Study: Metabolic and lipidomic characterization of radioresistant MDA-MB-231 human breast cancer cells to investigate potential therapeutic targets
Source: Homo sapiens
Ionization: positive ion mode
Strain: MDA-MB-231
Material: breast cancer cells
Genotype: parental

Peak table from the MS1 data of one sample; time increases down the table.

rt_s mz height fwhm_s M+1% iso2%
41 808.6 2.4e4 4 - -
41 504.6 1.9e4 7 - -
41 1042.2 1.9e4 3 65 -
41 1034.2 1.7e4 6 - -
41 1036.1 1.6e4 3 - -
41 613.9 1.5e4 1 - -
41 1009.4 2.8e4 9 - -
41 817.0 2.6e4 9 - -
41 824.5 2.2e4 3 - -
41 798.7 2.0e4 3 - -
41 777.6 1.6e4 5 - -
41 686.8 1.5e4 1 - -
41 610.2 2.9e4 6 - -
41 818.1 2.6e4 9 - -
41 609.7 2.4e4 4 - -
41 576.9 2.2e4 5 - -
41 607.1 1.9e4 5 - -
41 748.6 1.9e4 5 - -
41 703.4 1.9e4 1 - -
41 795.7 1.7e4 10 - -
41 840.9 1.5e4 2 - -
41 1168.2 1.5e4 5 - -
41 718.1 1.5e4 1 - -
41 582.8 1.4e4 1 - -
41 820.3 3.0e4 7 78 -
41 785.2 2.5e4 11 - -
41 1009.1 2.3e4 2 - -
41 1014.9 2.0e4 2 - -
41 985.0 1.9e4 2 - -
41 671.3 1.6e4 6 - -
41 623.2 1.6e4 8 - -
41 564.3 1.6e4 7 - -
41 797.6 1.5e4 2 - -
41 1039.5 1.5e4 2 102 -
41 791.3 1.4e4 3 - -
41 720.2 3.0e4 2 - -
41 810.6 2.4e4 9 - -
41 768.7 2.3e4 6 - -
41 684.1 2.0e4 3 - -
41 1072.1 1.7e4 6 - -
41 612.8 1.7e4 3 - -
41 610.1 2.9e4 2 - -
41 762.2 2.5e4 6 - -
41 704.5 2.2e4 8 - -
41 706.7 2.2e4 3 - -
41 522.9 1.7e4 12 - -
41 844.7 1.6e4 1 - -
41 807.4 1.5e4 3 - -
42 782.6 2.8e4 2 - -
42 615.0 2.3e4 7 - -
42 596.1 1.8e4 5 - -
42 814.2 1.5e4 10 - -
42 793.4 1.5e4 4 - -
42 611.2 2.4e4 2 - -
43 794.5 1.5e4 6 - -
43 782.3 1.7e4 1 - -
43 504.6 1.7e4 6 - -
43 820.7 1.9e4 3 - -
43 824.3 1.6e4 2 - -
43 822.9 1.8e4 7 - -
43 1037.9 1.7e4 1 - -
43 1071.8 1.6e4 4 - -
43 809.9 1.5e4 2 77 -
43 578.4 2.9e4 4 - -
43 744.6 2.4e4 1 - -
43 789.6 2.3e4 6 - -
43 592.5 2.2e4 3 - -
43 625.1 2.2e4 14 - -
43 747.5 2.0e4 4 - -
43 577.6 1.9e4 3 - -
43 1168.3 1.6e4 3 - -
43 1157.0 1.6e4 1 - -
43 730.5 1.5e4 5 - -
43 835.1 1.5e4 6 - -
44 532.2 2.7e4 9 - -
44 1035.2 2.1e4 2 - -
44 684.0 1.7e4 6 - -
44 624.5 1.7e4 6 - -
44 831.6 1.7e4 5 - -
44 812.9 1.5e4 2 - -
44 813.5 2.6e4 3 - -
44 985.1 2.2e4 2 - -
44 608.2 2.2e4 5 - -
44 985.4 2.1e4 1 - -
44 812.6 2.0e4 5 - -
44 685.1 1.9e4 9 - -
44 1073.6 1.8e4 1 - -
44 776.1 1.8e4 11 - -
44 811.4 1.8e4 4 - -
44 828.4 1.8e4 2 - -
44 607.6 1.6e4 2 - -
44 805.6 1.5e4 1 - -
44 632.7 1.5e4 3 - -
44 614.3 1.5e4 3 - -
44 579.6 2.0e4 3 - -
44 1043.9 1.7e4 2 67 -
44 679.7 1.5e4 3 - -
44 780.4 1.5e4 1 - -
44 707.4 1.5e4 3 - -
44 720.1 2.3e4 3 - -
44 833.1 2.2e4 5 - -
44 894.6 2.2e4 3 - -
44 825.4 1.9e4 11 - -
44 734.1 1.6e4 1 - -
44 718.9 1.5e4 1 - -
44 827.9 1.5e4 6 - -
44 817.9 2.7e4 8 - -
44 609.3 2.5e4 4 - -
44 775.1 2.2e4 2 - -
44 798.5 2.2e4 7 - -
44 627.2 2.0e4 5 63 -
44 799.1 2.0e4 6 - -
44 623.3 1.9e4 1 - -
44 1087.4 1.7e4 4 - -
44 580.0 1.6e4 6 - -
44 771.4 1.6e4 2 - -
44 639.6 1.5e4 6 - -
44 832.7 2.4e4 8 - -
44 1036.0 2.0e4 7 - -
44 1155.6 1.8e4 2 73 -
44 627.9 1.7e4 5 - -
44 616.6 1.7e4 7 - -
44 825.8 1.4e4 3 - -
44 762.7 2.5e4 2 65 -
44 747.5 2.3e4 2 - -
44 1035.5 1.9e4 2 - -
44 835.2 1.6e4 4 - -
44 1054.4 1.5e4 2 - -
44 1042.8 1.5e4 5 - -
44 1009.3 3.0e4 2 - -
44 759.7 2.4e4 3 - -
44 706.5 2.1e4 6 - -
44 593.0 2.1e4 1 - -
44 622.7 1.8e4 6 - -
44 612.5 1.8e4 2 - -
44 775.5 1.6e4 3 - -
44 1169.2 1.6e4 5 - -
45 578.1 2.5e4 3 - -
45 768.5 2.4e4 5 - -
45 593.4 2.2e4 3 - -
45 821.7 1.8e4 1 - -
45 577.3 1.8e4 2 - -
45 626.6 1.8e4 3 - -
45 823.2 1.6e4 2 - -
45 735.3 1.6e4 3 - -
45 827.7 1.6e4 1 - -
45 759.2 2.4e4 4 - -
45 641.0 2.2e4 2 - -
45 809.5 2.1e4 6 - -
45 780.5 2.0e4 4 - -
45 813.1 1.6e4 8 - -
45 1038.6 1.5e4 3 92 -
45 895.9 2.3e4 6 48 -
45 576.6 2.3e4 6 - -
45 612.8 2.1e4 5 - -
45 758.0 1.9e4 6 - -
45 783.5 1.8e4 5 - -
45 1071.3 1.6e4 3 - -
45 1042.0 1.5e4 2 - -
45 641.5 1.5e4 3 - -
45 785.8 2.7e4 3 - -
45 585.1 2.0e4 12 - -
45 792.5 2.0e4 6 - -
45 576.3 1.8e4 7 - -
45 835.1 1.7e4 3 - -
45 748.0 1.7e4 7 - -
45 1073.8 1.5e4 2 - -
45 830.6 1.5e4 7 - -
45 774.7 2.2e4 3 - -
45 720.7 3.0e4 1 - -
45 816.5 2.7e4 6 - -
45 609.4 2.4e4 2 - -
45 896.2 2.3e4 3 52 -
45 776.7 1.8e4 5 - -
45 833.7 1.8e4 2 - -
45 756.5 1.8e4 3 - -
45 631.0 1.7e4 11 - -
45 1072.2 1.7e4 5 - -
45 770.5 1.7e4 4 - -
45 533.2 1.7e4 4 - -
45 630.9 1.6e4 21 - -
45 719.6 1.6e4 1 - -
45 598.0 1.6e4 4 - -
45 766.1 1.5e4 1 - -
45 789.3 3.1e4 1 - -
45 746.8 2.7e4 2 - -
45 808.6 2.1e4 3 54 -
45 1041.7 1.7e4 14 - -
45 564.1 1.7e4 7 - -
45 606.6 1.6e4 6 - -
45 1032.9 1.5e4 1 - -
45 1058.2 1.5e4 3 97 -
45 1033.5 1.5e4 2 - -
45 687.1 1.5e4 2 - -
45 1043.2 1.4e4 2 87 -
45 1014.6 2.1e4 4 - -
45 596.0 2.1e4 10 - -
45 985.7 2.0e4 3 - -
45 590.8 1.8e4 8 - -
45 812.4 1.8e4 5 - -
